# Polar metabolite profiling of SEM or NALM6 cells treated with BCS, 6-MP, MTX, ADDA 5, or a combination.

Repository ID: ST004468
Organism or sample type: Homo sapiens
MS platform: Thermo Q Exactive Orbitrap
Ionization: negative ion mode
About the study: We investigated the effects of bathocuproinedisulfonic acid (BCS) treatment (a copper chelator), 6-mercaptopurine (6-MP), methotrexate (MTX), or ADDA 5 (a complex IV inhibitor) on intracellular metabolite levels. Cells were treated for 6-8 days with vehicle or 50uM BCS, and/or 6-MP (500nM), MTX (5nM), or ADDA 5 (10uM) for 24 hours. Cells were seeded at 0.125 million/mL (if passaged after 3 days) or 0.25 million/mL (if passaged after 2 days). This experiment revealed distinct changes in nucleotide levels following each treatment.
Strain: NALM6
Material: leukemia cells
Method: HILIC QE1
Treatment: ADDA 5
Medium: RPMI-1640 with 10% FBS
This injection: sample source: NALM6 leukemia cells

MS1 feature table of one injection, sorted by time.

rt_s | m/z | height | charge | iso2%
387 | 189.052 | 1.2e6 | - | -
387 | 154.981 | 1.2e6 | - | -
387 | 126.905 | 1.2e6 | - | -
387 | 170.010 | 1.2e6 | - | -
387 | 168.984 | 1.2e6 | - | -
387 | 122.025 | 1.2e6 | - | -
387 | 98.025 | 1.1e6 | - | -
387 | 130.999 | 1.1e6 | - | -
387 | 404.046 | 1.1e6 | - | -
387 | 185.987 | 1.0e6 | - | -
387 | 201.982 | 9.7e5 | - | -
387 | 105.016 | 9.7e5 | - | -
387 | 307.068 | 9.5e5 | - | -
387 | 688.002 | 9.2e5 | - | -
387 | 105.023 | 9.1e5 | - | -
387 | 122.991 | 9.1e5 | - | -
387 | 274.057 | 8.9e5 | - | -
387 | 102.020 | 8.9e5 | - | -
387 | 790.939 | 8.9e5 | - | -
387 | 183.030 | 8.1e5 | - | -
387 | 492.068 | 7.8e5 | - | -
387 | 202.036 | 7.0e5 | - | -
387 | 214.036 | 6.9e5 | - | -
387 | 193.008 | 6.9e5 | - | -
387 | 186.087 | 6.8e5 | - | -
387 | 199.025 | 6.7e5 | - | -
387 | 316.068 | 6.7e5 | - | -
387 | 263.041 | 6.6e5 | - | -
387 | 140.035 | 6.6e5 | - | -
387 | 200.998 | 6.4e5 | - | -
387 | 474.087 | 6.3e5 | - | -
387 | 113.996 | 6.3e5 | - | -
387 | 189.041 | 6.1e5 | - | -
387 | 188.020 | 6.1e5 | - | -
387 | 231.013 | 6.0e5 | - | -
387 | 116.983 | 6.0e5 | - | -
387 | 303.975 | 5.7e5 | - | -
387 | 143.035 | 5.7e5 | - | -
387 | 314.052 | 5.7e5 | - | -
387 | 322.981 | 5.6e5 | 1 | -
387 | 189.091 | 5.4e5 | - | -
387 | 156.030 | 5.2e5 | - | -
387 | 212.057 | 5.2e5 | - | -
387 | 163.077 | 5.2e5 | - | -
387 | 114.020 | 5.2e5 | - | -
387 | 183.041 | 5.1e5 | - | -
387 | 232.046 | 4.8e5 | - | -
387 | 137.025 | 4.8e5 | - | -
387 | 161.036 | 4.7e5 | - | -
387 | 321.028 | 4.7e5 | - | -
387 | 182.046 | 4.7e5 | - | -
387 | 465.070 | 4.6e5 | - | -
387 | 287.059 | 4.6e5 | - | -
387 | 469.085 | 4.5e5 | - | -
387 | 216.052 | 4.4e5 | - | -
387 | 290.967 | 4.4e5 | - | -
387 | 301.068 | 4.3e5 | - | -
387 | 168.030 | 4.2e5 | - | -
387 | 157.124 | 4.2e5 | - | -
387 | 588.990 | 4.2e5 | - | -
388 | 243.051 | 1.5e6 | - | -
388 | 357.095 | 1.0e6 | - | -
388 | 401.057 | 6.6e5 | - | -
388 | 380.987 | 5.8e5 | - | -
388 | 273.977 | 5.6e5 | 2 | -
388 | 244.047 | 4.5e5 | - | -
388 | 360.996 | 4.2e5 | - | -
388 | 335.017 | 7.0e6 | 1 | 8
388 | 323.063 | 5.6e6 | - | -
388 | 406.044 | 5.2e6 | 1 | -
388 | 390.050 | 4.6e6 | - | -
388 | 431.078 | 4.4e6 | 1 | 7
388 | 586.993 | 4.4e6 | - | -
388 | 245.972 | 4.3e6 | - | -
388 | 228.997 | 4.2e6 | 1 | -
388 | 278.013 | 3.6e6 | 1 | -
388 | 461.075 | 3.3e6 | 1 | -
388 | 320.044 | 3.1e6 | 1 | 22
388 | 259.046 | 3.0e6 | - | -
388 | 382.064 | 2.7e6 | - | -
388 | 350.976 | 2.4e6 | 1 | -
388 | 375.075 | 2.1e6 | 1 | -
388 | 276.988 | 2.0e6 | - | -
388 | 364.053 | 2.0e6 | - | -
388 | 426.938 | 1.9e6 | 1 | -
388 | 549.988 | 1.9e6 | - | -
388 | 407.065 | 1.8e6 | - | -
388 | 233.048 | 1.7e6 | - | -
388 | 230.067 | 1.6e6 | - | -
388 | 300.019 | 1.5e6 | - | -
388 | 229.977 | 1.5e6 | - | -
388 | 319.048 | 1.3e6 | - | -
388 | 151.997 | 1.3e6 | - | -
388 | 405.048 | 1.3e6 | - | -
388 | 245.031 | 1.3e6 | - | -
388 | 234.062 | 1.1e6 | - | -
388 | 360.026 | 1.0e6 | - | -
388 | 593.960 | 9.9e5 | - | -
388 | 123.015 | 9.6e5 | - | -
388 | 263.023 | 9.5e5 | - | -
388 | 362.042 | 9.4e5 | - | -
388 | 152.035 | 9.1e5 | - | -
388 | 373.023 | 9.0e5 | - | -
388 | 302.052 | 8.6e5 | - | -
388 | 514.030 | 8.4e5 | - | -
388 | 229.036 | 8.3e5 | - | -
388 | 294.994 | 8.3e5 | - | -
388 | 425.004 | 7.9e5 | - | -
388 | 404.065 | 7.8e5 | - | -
388 | 144.030 | 7.6e5 | - | -
388 | 253.003 | 7.6e5 | - | -
388 | 293.177 | 7.2e5 | - | -
388 | 460.079 | 7.0e5 | - | -
388 | 374.079 | 7.0e5 | - | -
388 | 132.030 | 6.9e5 | - | -
388 | 187.073 | 6.7e5 | - | -
388 | 246.062 | 6.6e5 | - | -
388 | 410.961 | 6.6e5 | - | -
388 | 261.967 | 6.5e5 | - | -
388 | 74.025 | 6.5e5 | - | -
388 | 243.032 | 6.4e5 | - | -
388 | 428.078 | 6.2e5 | - | -
388 | 422.005 | 5.8e5 | - | -
388 | 279.053 | 5.6e5 | - | -
388 | 245.039 | 5.5e5 | - | -
388 | 233.972 | 5.5e5 | - | -
388 | 131.035 | 5.4e5 | - | -
388 | 327.960 | 5.2e5 | - | -
388 | 131.024 | 5.2e5 | - | -
388 | 522.016 | 4.7e5 | - | -
388 | 476.087 | 4.7e5 | - | -
388 | 291.073 | 4.6e5 | - | -
388 | 349.023 | 4.5e5 | - | -
388 | 294.056 | 4.4e5 | - | -
388 | 407.029 | 4.3e5 | - | -
392 | 403.061 | 4.7e6 | 1 | -
392 | 409.044 | 4.6e6 | - | -
392 | 390.050 | 4.5e6 | - | -
392 | 270.008 | 3.5e6 | 1 | 18
392 | 245.972 | 3.2e6 | - | -
392 | 262.057 | 2.4e6 | - | -
392 | 323.043 | 2.2e6 | - | -
392 | 426.938 | 1.8e6 | - | -
392 | 389.054 | 1.4e6 | - | -
392 | 587.997 | 1.2e6 | - | -
392 | 408.048 | 1.1e6 | - | -
392 | 365.054 | 1.1e6 | - | -
392 | 332.063 | 7.5e5 | - | -
392 | 401.058 | 7.5e5 | - | -
392 | 408.060 | 6.9e5 | - | -
392 | 505.066 | 5.9e5 | - | -
392 | 330.047 | 5.6e5 | - | -
392 | 260.981 | 5.1e5 | - | -
392 | 419.066 | 5.1e5 | - | -
392 | 342.045 | 4.9e5 | - | -
392 | 347.043 | 4.8e5 | - | -
392 | 423.060 | 4.8e5 | - | -
392 | 349.023 | 4.5e5 | - | -
392 | 291.084 | 4.5e5 | - | -
392 | 272.041 | 4.2e5 | - | -
393 | 130.010 | 4.1e5 | - | -
395 | 390.037 | 6.2e6 | - | -
395 | 335.017 | 5.4e6 | - | -
395 | 409.044 | 4.5e6 | - | -
395 | 259.985 | 4.0e6 | - | -
395 | 406.044 | 3.7e6 | 1 | 30
395 | 493.065 | 1.9e6 | - | -
395 | 259.046 | 1.8e6 | - | -
395 | 130.022 | 1.7e6 | - | -
395 | 298.003 | 1.7e6 | - | -
395 | 308.982 | 1.7e6 | - | -
395 | 228.997 | 1.6e6 | - | -
395 | 549.989 | 1.6e6 | - | -
395 | 366.971 | 1.5e6 | - | -
395 | 304.049 | 1.3e6 | - | -
395 | 350.073 | 1.2e6 | - | -
395 | 278.013 | 1.2e6 | - | -
395 | 85.004 | 1.1e6 | - | -
395 | 243.051 | 1.0e6 | - | -
395 | 405.048 | 9.4e5 | - | -
395 | 277.057 | 9.0e5 | - | -
395 | 230.067 | 8.2e5 | - | -
395 | 294.994 | 7.8e5 | - | -
395 | 433.044 | 7.8e5 | - | -
395 | 293.176 | 6.8e5 | - | -
395 | 291.009 | 6.4e5 | - | -
395 | 247.046 | 5.9e5 | - | -
395 | 291.975 | 5.8e5 | - | -
395 | 273.977 | 5.6e5 | - | -
395 | 407.028 | 5.4e5 | - | -
395 | 190.028 | 5.3e5 | - | -
395 | 351.012 | 5.2e5 | - | -
395 | 228.013 | 5.1e5 | - | -
395 | 324.066 | 5.0e5 | - | -
395 | 415.008 | 4.9e5 | - | -
395 | 275.022 | 4.7e5 | - | -
395 | 291.036 | 4.7e5 | - | -
395 | 232.047 | 4.3e5 | - | -
395 | 477.070 | 4.1e5 | - | -
396 | 182.010 | 6.3e6 | 1 | -
396 | 138.002 | 2.2e6 | - | -
396 | 245.972 | 1.9e6 | - | -
396 | 155.000 | 1.4e6 | - | -
396 | 166.015 | 9.0e5 | - | -
396 | 123.057 | 5.9e5 | - | -
396 | 153.067 | 5.6e5 | - | -
396 | 169.008 | 4.8e5 | - | -
396 | 121.041 | 4.6e5 | - | -
396 | 134.047 | 4.1e5 | - | -
398 | 154.015 | 7.5e6 | - | -
398 | 94.981 | 6.1e6 | - | -
398 | 390.050 | 5.8e6 | 1 | 4
398 | 403.061 | 5.7e6 | 1 | 6
398 | 249.043 | 3.6e6 | 1 | -
398 | 99.009 | 3.3e6 | - | -
398 | 131.018 | 3.3e6 | - | -
398 | 381.080 | 2.9e6 | - | -
398 | 257.031 | 2.9e6 | - | -
398 | 382.064 | 2.8e6 | - | -
398 | 320.063 | 2.5e6 | 1 | 11
398 | 346.079 | 2.1e6 | 1 | -
398 | 209.031 | 2.1e6 | - | -
398 | 293.052 | 2.0e6 | 1 | -
398 | 86.025 | 2.0e6 | - | -
398 | 110.025 | 2.0e6 | - | -
398 | 421.044 | 1.9e6 | 1 | -
398 | 151.997 | 1.6e6 | - | -
398 | 389.054 | 1.6e6 | - | -
398 | 231.051 | 1.6e6 | - | -
398 | 275.041 | 1.6e6 | - | -
398 | 229.987 | 1.6e6 | - | -
398 | 80.965 | 1.4e6 | - | -
398 | 229.977 | 1.3e6 | - | -
398 | 275.014 | 1.3e6 | - | -
398 | 408.060 | 1.3e6 | 1 | -
398 | 276.988 | 1.2e6 | - | -
398 | 305.051 | 1.1e6 | - | -
398 | 335.062 | 1.1e6 | - | -
398 | 112.988 | 1.1e6 | - | -
398 | 159.030 | 1.1e6 | - | -
398 | 222.062 | 1.1e6 | - | -
398 | 327.048 | 1.0e6 | - | -
398 | 245.031 | 9.1e5 | - | -
398 | 283.265 | 8.9e5 | - | -
398 | 292.068 | 8.6e5 | - | -
398 | 321.047 | 7.7e5 | - | -
398 | 248.046 | 7.7e5 | - | -
398 | 437.075 | 7.6e5 | - | -
398 | 410.048 | 7.4e5 | - | -
398 | 380.987 | 6.9e5 | - | -
398 | 422.005 | 6.9e5 | - | -
398 | 229.036 | 6.8e5 | - | -
398 | 275.980 | 6.5e5 | - | -
398 | 332.063 | 6.5e5 | - | -
398 | 286.057 | 6.3e5 | - | -
398 | 212.075 | 6.2e5 | - | -
398 | 347.043 | 6.1e5 | - | -
398 | 242.177 | 5.9e5 | - | -
398 | 479.086 | 5.9e5 | - | -
398 | 173.082 | 5.8e5 | - | -
398 | 424.055 | 5.6e5 | - | -
398 | 328.068 | 5.3e5 | - | -
398 | 349.058 | 5.1e5 | - | -
398 | 331.049 | 5.1e5 | - | -
398 | 399.090 | 5.1e5 | - | -
398 | 157.014 | 5.1e5 | - | -
398 | 263.023 | 5.1e5 | - | -
398 | 81.046 | 5.0e5 | - | -
398 | 425.059 | 5.0e5 | - | -
398 | 419.036 | 4.8e5 | - | -
398 | 405.085 | 4.7e5 | - | -
398 | 251.997 | 4.7e5 | - | -
398 | 420.048 | 4.6e5 | - | -
398 | 278.057 | 4.5e5 | - | -
398 | 255.063 | 4.5e5 | - | -
398 | 365.036 | 4.3e5 | - | -
398 | 185.969 | 4.2e5 | - | -
400 | 82.030 | 1.0e6 | - | -
405 | 249.062 | 6.3e6 | 1 | -
405 | 365.054 | 5.7e6 | 1 | -
405 | 138.986 | 5.2e6 | - | -
405 | 364.991 | 4.7e6 | 1 | -
405 | 305.033 | 4.5e6 | 1 | -
405 | 111.009 | 4.0e6 | - | -
405 | 381.049 | 4.0e6 | 1 | 66
405 | 277.038 | 3.4e6 | - | -
405 | 362.085 | 3.3e6 | - | -
405 | 362.042 | 3.1e6 | - | -
405 | 245.972 | 2.9e6 | - | -
405 | 233.031 | 2.7e6 | - | -
405 | 249.043 | 2.7e6 | 1 | -
405 | 350.976 | 2.3e6 | 1 | -
405 | 426.938 | 2.3e6 | 1 | 18
405 | 275.014 | 2.2e6 | 1 | -
405 | 229.987 | 2.2e6 | - | -
405 | 320.063 | 2.0e6 | - | -
405 | 381.079 | 2.0e6 | - | -
405 | 293.052 | 1.9e6 | - | -
405 | 362.994 | 1.9e6 | 1 | -
405 | 229.977 | 1.8e6 | - | -
405 | 229.959 | 1.7e6 | - | -
405 | 378.049 | 1.7e6 | - | -
405 | 350.054 | 1.6e6 | - | -
405 | 276.988 | 1.6e6 | - | -
405 | 257.031 | 1.5e6 | - | -
405 | 393.050 | 1.5e6 | - | -
405 | 255.233 | 1.4e6 | 1 | -
405 | 228.013 | 1.4e6 | - | -
405 | 362.055 | 1.3e6 | - | -
405 | 383.065 | 1.3e6 | 1 | -
405 | 231.051 | 1.2e6 | - | -
405 | 291.084 | 1.2e6 | - | -
405 | 322.003 | 1.2e6 | - | -
405 | 380.065 | 1.2e6 | - | -
405 | 298.003 | 1.2e6 | - | -
405 | 290.100 | 1.1e6 | - | -
405 | 262.057 | 1.1e6 | - | -
405 | 323.043 | 1.1e6 | - | -
405 | 304.037 | 1.1e6 | - | -
405 | 275.041 | 1.1e6 | - | -
405 | 380.053 | 1.1e6 | - | -
405 | 334.059 | 1.1e6 | - | -
405 | 292.068 | 1.0e6 | - | -
405 | 325.998 | 9.5e5 | - | -
405 | 377.073 | 9.3e5 | - | -
405 | 278.013 | 9.2e5 | - | -
405 | 410.961 | 8.9e5 | - | -
405 | 274.001 | 8.5e5 | - | -
405 | 377.054 | 8.4e5 | - | -
405 | 403.556 | 8.4e5 | - | -
405 | 319.079 | 8.4e5 | - | -
405 | 276.041 | 8.2e5 | - | -
405 | 437.074 | 7.9e5 | - | -
405 | 407.064 | 7.7e5 | - | -
405 | 269.040 | 7.6e5 | - | -
405 | 319.048 | 7.5e5 | - | -
405 | 333.028 | 7.3e5 | - | -
405 | 380.987 | 7.3e5 | - | -
405 | 275.980 | 7.0e5 | - | -
405 | 245.031 | 7.0e5 | - | -
405 | 303.975 | 6.9e5 | - | -
405 | 261.967 | 6.9e5 | - | -
405 | 347.043 | 6.9e5 | - | -
405 | 251.998 | 6.8e5 | - | -
405 | 330.047 | 6.8e5 | - | -
405 | 332.063 | 6.7e5 | - | -
405 | 302.052 | 6.6e5 | - | -
405 | 294.084 | 6.6e5 | - | -
405 | 263.041 | 6.5e5 | - | -
405 | 414.078 | 6.4e5 | - | -
405 | 349.059 | 6.4e5 | - | -
405 | 379.069 | 6.4e5 | - | -
405 | 277.944 | 6.3e5 | - | -
405 | 230.067 | 6.3e5 | - | -
405 | 293.176 | 6.2e5 | - | -
405 | 393.080 | 6.2e5 | - | -
405 | 465.070 | 6.1e5 | - | -
405 | 625.951 | 6.1e5 | - | -
405 | 351.038 | 5.7e5 | - | -
405 | 283.265 | 5.7e5 | - | -
405 | 331.049 | 5.6e5 | - | -
405 | 485.127 | 5.6e5 | - | -
405 | 274.057 | 5.6e5 | - | -
405 | 224.003 | 5.5e5 | - | -
405 | 228.997 | 5.3e5 | - | -
405 | 375.039 | 5.2e5 | - | -
405 | 337.013 | 5.2e5 | - | -
405 | 222.062 | 5.2e5 | - | -
405 | 361.059 | 5.1e5 | - | -
405 | 379.034 | 5.1e5 | - | -
405 | 245.078 | 5.1e5 | - | -
405 | 229.036 | 5.0e5 | - | -
405 | 433.082 | 5.0e5 | - | -
405 | 352.058 | 5.0e5 | - | -
405 | 248.046 | 5.0e5 | - | -
405 | 243.051 | 5.0e5 | - | -
405 | 381.982 | 4.9e5 | - | -
405 | 232.974 | 4.9e5 | - | -
405 | 392.053 | 4.9e5 | - | -
405 | 232.047 | 4.8e5 | - | -
405 | 399.090 | 4.7e5 | - | -
405 | 398.058 | 4.6e5 | - | -
405 | 467.087 | 4.5e5 | - | -
405 | 242.177 | 4.4e5 | - | -
405 | 319.068 | 4.3e5 | - | -
405 | 233.048 | 4.3e5 | - | -
409 | 375.086 | 4.9e5 | - | -
409 | 365.054 | 5.7e6 | - | -
409 | 263.058 | 5.2e6 | 1 | -
409 | 261.062 | 4.4e6 | - | -
409 | 259.985 | 4.1e6 | - | -
409 | 364.992 | 3.8e6 | - | -
409 | 249.062 | 3.7e6 | - | -
409 | 381.049 | 2.9e6 | - | -
409 | 277.038 | 2.8e6 | - | -
409 | 291.054 | 2.7e6 | - | -
409 | 338.078 | 2.6e6 | - | -
409 | 316.991 | 2.3e6 | 1 | -
409 | 341.019 | 2.2e6 | - | -
409 | 293.069 | 2.1e6 | - | -
